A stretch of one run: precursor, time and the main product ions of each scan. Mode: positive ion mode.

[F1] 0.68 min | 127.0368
	84.0419 8
	84.9606 100
	85.0271 6
	102.9736 6
	105.0372 9
	109.0353 11
	112.9633 7
	120.9809 6
	123.9017 5
	127.0385 100

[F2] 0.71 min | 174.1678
	105.0202 34
	111.0424 32
	131.0029 28
	131.9288 27
	132.0028 23
	132.9804 34
	133.0836 28
	149.9367 24
	150.0146 100
	151.0201 56
	154.9991 35
	156.1412 44
	156.9638 20
	168.0273 39
	174.1680 53

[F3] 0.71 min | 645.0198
	185.8729 58
	208.9669 60
	262.0398 63
	268.9191 56
	312.3902 60
	328.8212 42
	352.0473 47
	372.9109 44
	379.2133 42
	384.9399 63
	398.0287 70
	405.3664 42
	406.8819 60
	416.9620 95
	432.0755 77
	435.4860 44
	439.0827 51
	456.4919 53
	494.5092 49
	502.3548 100
	504.7592 42
	505.7793 56
	510.9965 51
	519.5341 47
	530.3835 42
	538.5276 47
	559.4765 70
	641.9381 49

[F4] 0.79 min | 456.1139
	83.0870 27
	122.0899 7
	135.9392 47
	152.9627 10
	153.9473 20
	170.9730 62
	171.9552 17
	186.9463 16
	188.9832 26
	189.9650 17
	206.9917 10
	248.8910 15
	250.1032 10
	250.9319 23
	268.9401 32
	284.9140 17
	286.9040 15
	286.9529 18
	334.0665 7
	351.0222 55
	351.1877 8
	356.0293 7
	366.9943 8
	433.0179 8
	433.0991 100
	434.1013 23
	435.0990 13
	451.1089 10

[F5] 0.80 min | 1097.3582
	122.0934 4
	197.0953 3
	202.0508 100
	203.0546 7
	204.0480 3
	220.0616 18
	221.0648 1
	222.0582 1
	301.1545 3
	333.9248 2
	346.0664 1
	381.1119 81
	382.1149 11
	383.1075 7
	387.1111 2
	468.1331 1
	557.1745 2
	557.6715 1
	560.1738 62
	561.1767 14
	562.1707 10
	563.1753 2
	646.6927 2
	647.2006 2
	647.6981 3
	739.2319 13
	740.2359 4
	741.2296 5

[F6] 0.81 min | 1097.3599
	122.0943 4
	197.0938 3
	202.0508 100
	203.0528 7
	204.0479 4
	220.0614 19
	301.1556 2
	333.9257 1
	346.0699 1
	376.1624 1
	381.1125 88
	382.1152 15
	383.1115 8
	387.1104 2
	512.0714 2
	557.1661 3
	557.2150 1
	560.1748 77
	561.1765 17
	562.1716 14
	563.1803 3
	646.6998 5
	647.2010 2
	647.6985 2
	648.1970 1
	739.2368 19
	740.2430 5
	741.2329 5

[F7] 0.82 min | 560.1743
	83.0859 9
	100.1101 2
	119.9718 5
	122.0941 35
	123.0987 3
	140.1062 3
	152.9644 2
	170.9757 3
	188.9837 3
	197.0957 3
	199.0931 2
	202.0507 100
	203.0523 8
	204.0444 6
	220.0609 31
	221.0664 2
	243.0731 2
	268.9417 3
	301.1529 4
	346.0659 4
	351.0216 5
	368.0472 2
	378.1591 2
	381.1118 33
	382.1147 6
	383.1060 2
	388.1026 2
	512.0744 2

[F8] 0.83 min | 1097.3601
	122.0945 4
	197.0957 3
	202.0506 87
	203.0535 5
	204.0488 3
	220.0617 17
	301.1531 2
	381.1121 88
	382.1162 11
	383.1096 7
	387.1097 2
	399.1203 1
	468.1375 2
	512.0712 2
	557.1655 3
	557.6656 2
	558.1616 2
	560.1743 100
	561.1773 21
	562.1729 16
	563.1711 3
	646.7003 6
	647.1973 2
	647.7003 3
	739.2363 27
	740.2394 9
	741.2289 8
	742.2312 2

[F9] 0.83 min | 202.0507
	86.0989 4
	100.0788 4
	119.9730 8
	122.0933 100
	123.0848 3
	123.1002 3
	124.1626 2
	140.1059 14
	142.9387 4
	158.9945 3
	202.0520 21

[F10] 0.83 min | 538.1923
	83.0857 100
	84.0885 6
	100.0770 1
	101.1134 1
	162.0547 2
	179.8216 1
	180.0275 2
	180.0687 43
	181.0706 6
	182.0618 3
	198.0793 21
	252.1274 2
	259.0382 1
	268.9411 1
	277.0108 1
	277.0530 5
	313.7639 1
	339.2141 1
	341.1295 1
	342.1163 2
	355.9366 1
	356.6538 1
	359.1299 81
	360.1346 11
	361.0814 1
	361.1306 9
	362.1255 2
	498.2510 1

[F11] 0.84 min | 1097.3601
	122.0935 4
	197.0954 2
	202.0505 85
	203.0537 5
	204.0474 4
	220.0611 16
	301.1576 3
	346.0691 1
	376.1552 2
	381.1130 74
	382.1160 10
	383.1115 7
	512.0742 2
	555.2154 1
	556.2257 1
	557.1691 3
	557.6711 2
	560.1740 100
	561.1768 24
	562.1729 17
	563.1712 3
	646.6964 4
	647.1970 3
	647.7048 2
	739.2369 27
	740.2391 10
	741.2334 5
	742.2319 1

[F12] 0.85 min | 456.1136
	113.1331 6
	117.9271 8
	135.9368 14
	152.9635 15
	153.9464 11
	170.9741 21
	171.9599 26
	186.9476 13
	188.9849 37
	189.9664 9
	191.9654 7
	204.9588 6
	206.9935 10
	250.9283 13
	268.9405 46
	272.0482 7
	273.0471 7
	280.0523 7
	284.9203 12
	313.8916 8
	351.0206 32
	366.9877 10
	390.0054 8
	433.0998 100
	434.0983 13
	435.0971 10
	451.1046 14
	456.1159 9

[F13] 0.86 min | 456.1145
	135.9398 7
	152.9624 10
	153.9485 24
	170.9719 19
	171.9586 19
	172.9666 5
	186.9454 8
	188.9850 38
	189.9768 7
	204.9592 6
	206.9946 9
	207.9814 6
	250.9295 11
	268.9426 42
	284.9157 9
	286.9544 11
	351.0193 46
	352.0222 6
	353.0143 6
	415.1106 5
	416.0992 5
	433.1009 100
	434.0984 14
	435.0978 14
	438.0964 8
	451.1083 6
	453.1306 5
	456.1168 25

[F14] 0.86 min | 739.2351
	83.0859 7
	84.0911 3
	122.0939 17
	202.0520 78
	203.0531 11
	204.0486 3
	205.0957 4
	220.0613 25
	243.0762 3
	268.9424 7
	301.1528 3
	333.9217 3
	351.0215 5
	359.1199 3
	381.1127 100
	382.1145 18
	383.1104 7
	387.1117 7
	434.0914 3
	467.5620 3
	468.1414 9
	469.0807 3
	477.1352 5
	512.0648 8
	559.1657 3
	560.1710 9
	561.1761 3
	580.1641 4

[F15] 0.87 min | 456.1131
	83.0846 12
	135.9439 16
	153.9475 25
	170.9740 28
	171.9617 23
	174.1268 10
	186.9472 14
	188.9844 63
	206.9978 21
	250.9483 10
	254.0359 8
	268.9367 38
	270.9451 12
	272.0520 14
	284.9158 33
	286.9099 9
	351.0172 59
	353.1442 10
	366.9962 8
	370.9939 11
	383.0397 9
	415.0895 12
	433.1010 100
	434.1012 31
	435.0980 44
	438.0951 10
	451.1085 13
	456.1176 17

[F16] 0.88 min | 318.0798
	83.0869 8
	117.9263 6
	129.1023 6
	135.9317 5
	153.9451 8
	154.0303 10
	170.0267 8
	171.9568 10
	172.0640 6
	173.1289 12
	189.9738 9
	213.0636 8
	218.0198 6
	224.8542 6
	236.0305 15
	254.0349 27
	254.9675 6
	272.0475 100
	273.0477 8
	274.0582 7
	277.0511 7
	290.0571 44
	295.0632 49
	296.0763 11
	309.0298 8
	311.0390 15
	313.0718 21
	318.0754 7

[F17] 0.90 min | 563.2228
	83.0901 10
	119.9722 10
	122.0938 43
	123.1018 4
	188.0709 17
	189.0762 5
	202.0503 100
	203.0447 10
	204.0475 11
	205.0971 35
	206.0970 5
	220.0628 45
	221.0582 9
	222.0612 5
	224.0346 5
	236.9412 6
	243.0768 5
	254.9548 4
	255.0419 4
	301.1570 7
	333.9268 10
	346.8602 4
	381.1165 17
	382.1228 6
	383.1054 11
	404.2371 4
	477.0784 6
	536.3210 4

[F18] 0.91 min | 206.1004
	115.0541 3
	117.0566 3
	118.0651 13
	119.0686 2
	130.0689 2
	132.0800 6
	133.0845 2
	142.0638 2
	143.0731 5
	144.0802 13
	145.0828 2
	146.0597 45
	147.0641 3
	159.0920 12
	160.0751 1
	170.0574 4
	188.0701 100
	189.0732 12

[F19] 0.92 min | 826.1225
	135.9318 5
	146.0584 10
	167.0206 5
	188.0705 34
	189.0745 7
	205.0943 37
	268.9434 5
	269.9385 5
	305.0444 11
	311.9438 5
	330.0748 5
	394.6586 5
	395.1043 8
	411.9835 10
	415.9840 5
	468.1483 6
	476.0020 6
	521.0446 6
	540.0073 9
	557.1714 6
	558.1740 6
	562.3743 5
	573.0898 5
	607.0953 5
	621.4354 5
	622.0271 100
	623.0252 22
	746.9987 5

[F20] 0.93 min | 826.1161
	132.0830 3
	188.0714 27
	189.0725 4
	205.0969 20
	206.0979 7
	224.0314 7
	246.9183 4
	282.9387 4
	285.9542 6
	287.9458 7
	342.0184 3
	429.9756 3
	467.0329 4
	478.6547 5
	496.0005 3
	506.0691 5
	508.0687 4
	539.9695 4
	567.2237 5
	594.4265 4
	622.0259 100
	623.0411 12
	623.8511 4
	636.8937 4
	644.0370 3
	657.0285 6
	689.1041 4
	705.6402 4

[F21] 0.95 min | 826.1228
	118.0635 4
	158.0843 5
	159.1460 6
	164.1121 5
	188.0713 6
	189.0660 5
	203.0571 7
	205.0965 26
	268.9234 6
	290.9337 5
	312.8953 4
	351.9562 4
	353.9527 4
	389.0415 4
	415.9738 6
	462.0732 4
	475.9897 5
	494.0351 4
	506.9117 4
	538.9736 4
	543.0060 5
	622.0290 100
	622.4277 5
	623.0365 14
	638.1318 4
	640.7158 7
	740.5764 4
	744.4277 5

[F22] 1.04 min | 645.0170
	262.0006 24
	318.9424 45
	320.0621 24
	321.1808 30
	363.0333 33
	389.2316 33
	391.8555 26
	393.8852 30
	407.4930 53
	411.8437 39
	413.2919 48
	452.9424 27
	456.4931 36
	460.9739 27
	483.9519 47
	492.8718 35
	521.7093 48
	548.9622 27
	556.1346 35
	574.7834 62
	575.1528 29
	575.1797 33
	577.3864 77
	580.0176 35
	580.5043 35
	587.3967 35
	603.8193 29
	645.0098 100

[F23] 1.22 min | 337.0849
	130.0661 57
	143.0808 60
	188.9870 38
	189.0785 53
	191.9968 47
	207.0173 38
	209.0226 62
	214.9432 55
	230.0414 43
	230.9588 34
	240.2290 47
	243.0202 38
	243.1526 43
	247.0098 40
	261.0401 70
	267.7628 49
	270.0717 60
	274.8971 36
	280.0498 40
	297.1193 49
	308.9773 38
	311.0797 53
	311.1891 49
	312.0539 40
	315.8983 55
	319.1395 55
	328.9750 40
	332.2195 100

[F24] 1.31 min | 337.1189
	152.9196 80
	161.0026 82
	167.1230 66
	212.2042 39
	216.9584 66
	218.1384 100
	231.0880 39
	233.0211 70
	257.1075 43
	257.9579 50
	271.8942 43
	274.8983 45
	299.9392 52
	308.9606 57
	313.1533 82
	317.9992 64
	327.3898 55
	331.2245 45

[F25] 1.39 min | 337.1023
	92.9844 5
	119.0508 6
	124.9907 4
	136.0716 8
	155.0159 8
	176.1184 4
	186.0156 5
	188.0727 5
	210.9062 5
	211.0313 7
	232.9577 10
	245.0284 4
	248.8839 6
	253.1912 5
	287.0704 5
	288.9566 8
	301.9326 6
	311.1918 8
	313.9060 6
	318.0372 8
	319.0013 5
	322.1577 11
	331.2288 10
	337.1047 100

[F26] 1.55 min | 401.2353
	98.9969 12
	171.1124 7
	187.1071 100
	187.1437 6
	189.1223 10
	229.9200 7
	233.0539 6
	237.0286 7
	237.0466 9
	246.9350 9
	264.0132 13
	271.9998 10
	274.1524 11
	282.0230 10
	288.9297 6
	296.0502 6
	315.7982 9
	318.9008 8
	325.9058 9
	336.9979 8
	339.7114 10
	344.9797 7
	361.4106 6
	370.9589 8
	376.9975 7
	380.1858 6
	383.3614 7
	396.9557 6

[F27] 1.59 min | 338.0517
	86.0994 37
	100.0724 40
	121.0662 30
	132.1001 36
	133.0859 44
	150.9680 41
	163.0613 25
	173.0920 30
	196.0323 26
	208.0542 29
	210.8576 27
	256.0441 44
	270.0002 30
	274.0349 47
	275.9423 23
	282.0303 70
	291.0361 45
	296.8991 27
	297.9546 25
	299.9494 30
	299.9675 27
	314.0137 52
	314.0950 45
	315.9630 27
	319.9436 38
	320.0551 33
	331.2170 48
	338.0511 100

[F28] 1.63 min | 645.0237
	125.0210 76
	125.9879 61
	233.0819 61
	251.0697 63
	325.3593 50
	353.9886 68
	357.4356 50
	387.0130 53
	419.8743 71
	432.1227 53
	458.2363 66
	481.4903 58
	481.8331 61
	492.0311 50
	500.0097 87
	507.9041 53
	526.9136 82
	531.3510 53
	541.8342 61
	550.2902 71
	577.6688 100
	581.5998 71
	591.6242 66
	599.8757 63
	602.0392 55
	611.3252 61
	616.7637 74
	621.1592 55

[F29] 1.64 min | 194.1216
	95.0544 47
	107.0482 34
	135.0238 32
	135.0415 100
	146.9987 32
	152.9708 49
	154.0775 53
	156.8878 36
	161.0126 66
	162.0546 30
	165.0235 32
	169.9527 81
	174.9894 30
	178.1097 60

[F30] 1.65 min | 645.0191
	230.0445 28
	274.7939 36
	282.7319 46
	301.8231 21
	347.1166 37
	352.8847 28
	363.2486 26
	378.7632 21
	386.3999 34
	397.7805 29
	419.0151 33
	420.8469 25
	422.0106 25
	425.9963 43
	435.3822 43
	438.8919 34
	438.9840 51
	453.1126 30
	463.2456 24
	501.5111 30
	527.2051 21
	566.2731 54
	567.6893 33
	573.0051 34
	580.4559 28
	582.3082 22
	584.9355 25
	645.0128 100

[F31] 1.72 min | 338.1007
	100.0718 42
	112.0752 48
	120.0784 44
	157.0135 54
	165.0378 35
	166.0879 40
	177.0246 37
	190.9946 35
	201.0098 44
	233.1558 56
	236.0653 35
	237.9479 44
	246.0286 37
	264.0182 40
	267.9269 58
	268.0244 40
	283.0219 52
	283.9232 50
	284.7704 100
	295.1189 54
	310.9168 35
	319.0514 60
	319.1904 44
	322.1080 52
	333.8965 48

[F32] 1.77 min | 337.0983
	102.0187 8
	192.8801 6
	212.0234 6
	215.0233 5
	220.1307 5
	237.0239 8
	244.9850 7
	248.0428 8
	248.1443 5
	262.9364 5
	271.1409 9
	290.9151 4
	292.9117 8
	313.2068 10
	320.2822 5
	331.2181 4
	335.2156 4
	337.1033 100

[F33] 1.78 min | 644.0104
	188.1043 9
	206.7853 7
	223.0292 8
	275.8471 10
	287.9486 6
	297.8739 8
	321.2143 6
	327.2438 7
	339.0072 8
	340.4226 6
	341.2403 8
	373.3590 7
	373.9747 8
	404.8823 7
	408.9463 6
	435.7240 9
	442.7964 6
	470.0358 6
	477.9916 7
	494.9131 8
	504.9572 5
	505.1777 5
	529.0629 5
	543.7110 7
	549.8820 5
	557.8467 7
	561.1483 6
	644.0095 100

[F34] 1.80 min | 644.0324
	187.0920 61
	267.0627 71
	280.0488 84
	356.0088 79
	368.7616 58
	382.9406 68
	383.7325 68
	452.4115 66
	475.0722 61
	479.7641 55
	483.2611 71
	501.0921 63
	507.8308 55
	509.1726 61
	516.3039 79
	525.5102 66
	562.4875 74
	565.4901 55
	566.9200 89
	569.9795 66
	570.1154 63
	571.5853 84
	575.0563 68
	581.2007 58
	583.1042 58
	602.0275 100
	626.1630 74
	641.4997 95

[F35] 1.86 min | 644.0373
	177.0038 60
	230.9081 53
	248.9167 68
	305.0192 48
	311.9490 50
	314.9562 63
	331.2125 58
	331.3020 53
	398.1933 85
	414.1695 70
	473.8596 100
	481.9634 80
	486.5840 63
	499.7361 58
	505.0132 53
	505.5348 55
	510.8701 45
	517.2670 48
	522.9913 48
	528.8562 78
	566.5055 92
	568.5760 68
	569.3967 50
	577.9987 48
	591.9213 58
	617.9647 48
	621.9886 50
	641.5074 60

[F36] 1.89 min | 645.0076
	166.9735 27
	192.0518 32
	227.9807 38
	231.9985 32
	284.0608 24
	300.8418 46
	333.1236 33
	337.7401 28
	359.2369 28
	384.8380 33
	436.8969 30
	442.3343 35
	483.8484 37
	504.3648 38
	508.8635 35
	522.6918 40
	529.4036 43
	547.1523 29
	551.5743 32
	556.3916 32
	557.8652 39
	564.6309 25
	565.4188 25
	567.3864 27
	576.6714 42
	638.0940 28
	642.9517 30
	645.0071 100

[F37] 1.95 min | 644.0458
	164.9848 44
	171.0008 80
	183.0604 88
	202.9413 46
	251.9413 95
	278.9672 49
	310.8914 58
	314.9385 49
	334.9471 51
	337.7939 78
	351.0527 54
	377.1544 46
	380.9693 78
	410.3920 51
	435.0864 66
	443.4038 54
	459.3353 58
	469.1844 54
	508.0546 51
	546.1233 51
	560.7941 58
	579.7183 46
	580.6289 68
	588.2004 58
	592.1814 76
	598.8773 56
	627.4366 63
	641.5232 100

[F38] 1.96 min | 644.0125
	156.9581 4
	189.0108 3
	252.9406 3
	319.1858 4
	344.8679 4
	356.7378 3
	363.4274 3
	372.9799 3
	422.3151 3
	432.7204 5
	432.9683 3
	450.0193 4
	451.4114 4
	478.4811 3
	482.2780 4
	482.8862 4
	486.1794 3
	499.0290 5
	499.5753 3
	515.5251 5
	519.5590 3
	532.5516 5
	538.8055 4
	540.4478 5
	560.0864 3
	577.4202 3
	640.9918 11
	644.0090 100

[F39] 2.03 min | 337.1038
	121.0835 5
	147.1121 4
	150.0575 7
	158.0844 6
	169.0289 8
	173.0053 6
	189.0890 7
	203.1176 5
	207.0166 6
	216.0953 5
	250.9353 4
	257.1261 7
	262.9292 4
	274.8881 10
	275.0446 6
	275.9789 5
	277.1425 6
	279.1671 7
	288.9550 7
	311.1573 6
	312.2417 6
	313.2024 8
	313.2264 11
	317.1540 5
	321.8138 8
	329.0236 7
	331.2196 15
	337.1013 100

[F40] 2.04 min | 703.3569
	157.0835 8
	214.1125 8
	250.8893 8
	323.9868 10
	326.9754 6
	328.1158 6
	335.1421 7
	346.8913 6
	365.9460 6
	382.9148 6
	411.3382 9
	443.1848 6
	459.2690 6
	459.7019 9
	534.9062 8
	538.2548 13
	543.9595 9
	576.8491 6
	578.2252 7
	587.5775 6
	621.9203 8
	622.0435 8
	627.4995 8
	644.0143 100
	645.0050 7
	654.0947 7
	697.0289 11
	703.3652 19

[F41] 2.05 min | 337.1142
	94.0491 76
	116.0725 71
	129.1049 61
	157.1358 73
	170.9998 51
	179.0384 51
	188.1697 71
	196.7967 61
	210.0646 51
	217.0351 51
	222.0456 71
	225.9731 100
	227.0905 46
	231.0573 51
	270.0302 56
	277.1151 49
	283.8962 56
	283.9297 51
	295.1389 46
	308.0925 61
	312.0201 46
	314.0551 56
	315.0451 66
	316.0267 46
	316.9567 59
	322.2144 49
	333.1042 49
	335.2039 61

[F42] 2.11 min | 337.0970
	126.0247 67
	136.0757 53
	151.9644 47
	159.0419 67
	161.9917 47
	195.0184 56
	199.0513 65
	207.1112 44
	211.7901 44
	214.9656 67
	223.0802 60
	229.0929 72
	237.0344 51
	237.1326 49
	238.9780 79
	256.8850 49
	257.1417 47
	258.8753 100
	266.1176 63
	289.0770 58
	290.0237 44
	290.8910 44
	298.8687 91
	299.0862 74
	300.9216 49
	306.9011 44
	311.9366 70
	322.1383 51

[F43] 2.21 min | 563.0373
	140.0205 4
	156.0141 10
	211.0588 4
	229.8906 4
	240.9804 4
	271.0314 24
	273.0279 5
	293.0106 100
	294.0140 24
	295.0063 12
	303.0781 6
	311.0240 15
	314.7144 5
	345.0014 4
	354.0989 4
	362.9996 4
	372.9918 4
	378.9986 4
	389.1794 4
	396.2484 4
	398.0431 4
	420.0215 4
	425.1061 7
	461.8795 4
	467.4362 4
	496.8355 4
	514.0345 4
	561.0725 4

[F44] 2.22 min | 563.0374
	156.0117 7
	195.0560 4
	230.1012 4
	271.0080 5
	271.0351 8
	271.0554 5
	272.0029 5
	290.0149 4
	292.9677 9
	293.0149 100
	293.2893 4
	294.0132 8
	295.0075 13
	311.0213 12
	331.1522 4
	334.0410 5
	345.0044 6
	373.8357 4
	387.6682 5
	399.0727 6
	425.0172 6
	463.9559 4
	473.9683 5
	484.5506 4
	500.8669 4
	502.7255 4
	542.1008 4
	548.1865 5

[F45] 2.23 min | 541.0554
	81.1060 5
	92.0490 4
	129.1028 3
	156.0093 47
	157.0172 3
	174.0916 3
	177.9734 3
	215.1412 4
	247.0510 3
	257.9052 4
	267.9712 3
	271.0032 9
	271.0312 100
	272.0353 17
	273.0255 8
	315.8954 4
	346.0104 3
	357.0298 3
	389.4644 5
	390.0361 3
	392.9551 3
	398.4738 3
	405.0342 3
	447.0311 4
	468.9902 4
	508.5208 3
	513.9807 3
	526.1743 4

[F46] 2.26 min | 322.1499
	112.0760 7
	114.0512 28
	115.0580 9
	120.0494 25
	130.0643 8
	141.0247 9
	149.0797 13
	159.0533 11
	167.0009 9
	173.0869 9
	175.0563 9
	184.0765 7
	191.0850 100
	192.0852 46
	193.0800 11
	200.9910 7
	201.0213 7
	223.9364 8
	281.0052 9
	286.9633 8
	295.9851 9
	299.1146 7
	301.0600 9
	303.1047 12
	303.1366 52
	304.1409 18
	305.1349 9
	320.2233 7

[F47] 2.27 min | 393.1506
	75.0449 10
	84.0829 9
	120.0787 16
	125.9877 10
	136.0796 11
	189.1032 12
	204.0867 11
	214.0764 10
	214.1609 8
	216.0870 100
	217.0862 13
	225.0630 14
	227.0807 17
	230.1125 16
	237.1211 7
	240.0878 45
	267.1119 8
	268.0789 11
	272.8933 8
	300.1069 30
	317.0419 11
	325.1642 10
	343.4265 8
	354.0625 9
	359.6834 8
	361.1239 7
	370.1906 9
	375.1456 17

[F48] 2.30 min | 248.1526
	112.1090 9
	113.0702 6
	115.1035 7
	119.0482 13
	120.0590 9
	127.1034 6
	129.1377 16
	147.0489 7
	148.0553 5
	155.1131 21
	163.0395 5
	167.2192 5
	172.0992 5
	172.1602 6
	194.1451 5
	208.0882 4
	212.1722 7
	213.0372 4
	218.7634 5
	225.0922 100
	226.0651 5
	226.0931 16
	227.1458 10
	229.2012 23
	230.2021 7
	241.1189 6
	242.0882 6
	248.1510 95

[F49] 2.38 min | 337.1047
	84.0448 7
	109.0993 9
	120.0814 7
	143.1165 7
	151.0235 7
	164.0737 8
	173.1262 7
	216.9146 7
	217.0007 7
	223.0265 7
	233.0688 10
	255.0011 7
	256.1075 7
	259.1092 7
	271.0427 7
	274.9491 7
	292.9146 8
	294.9061 9
	294.9549 8
	295.2073 7
	308.9907 8
	319.2465 12
	322.1405 9
	323.0529 9
	325.0672 8
	331.2237 10
	332.2111 8
	337.1023 100

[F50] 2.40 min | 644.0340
	139.0105 83
	177.0402 55
	202.1239 51
	218.0232 43
	263.0542 43
	280.9997 55
	359.0162 55
	359.4069 51
	361.9226 43
	381.1142 66
	406.1542 49
	412.8215 53
	426.9235 68
	454.2668 47
	465.4690 100
	469.0930 43
	485.5438 47
	493.9326 60
	496.0651 43
	505.9443 43
	516.6163 47
	539.0569 66
	542.0001 49
	548.5259 45
	557.1519 45
	593.1199 51
	600.0776 51
	641.5177 45

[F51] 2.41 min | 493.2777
	155.1154 14
	197.1034 9
	198.1616 12
	214.1974 9
	223.0739 14
	225.0907 15
	229.1482 9
	237.0835 9
	238.1373 18
	253.0830 11
	282.1505 11
	296.9589 9
	327.9497 10
	360.9236 12
	367.0220 10
	389.3466 10
	401.7163 9
	403.9868 10
	421.2186 15
	436.0441 10
	452.9932 9
	464.2399 10
	466.2769 12
	474.2409 9
	475.6898 10
	478.2539 11
	491.1633 9
	493.2850 100

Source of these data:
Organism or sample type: Homo sapiens
Mass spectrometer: impact
Study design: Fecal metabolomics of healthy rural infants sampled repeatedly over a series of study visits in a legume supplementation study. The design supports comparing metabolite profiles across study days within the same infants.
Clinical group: healthy
Method: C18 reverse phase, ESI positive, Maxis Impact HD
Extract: ethanol-water (9:1)
Time: day 24
Material: feces
Title: Malawi Legume Study
Accession: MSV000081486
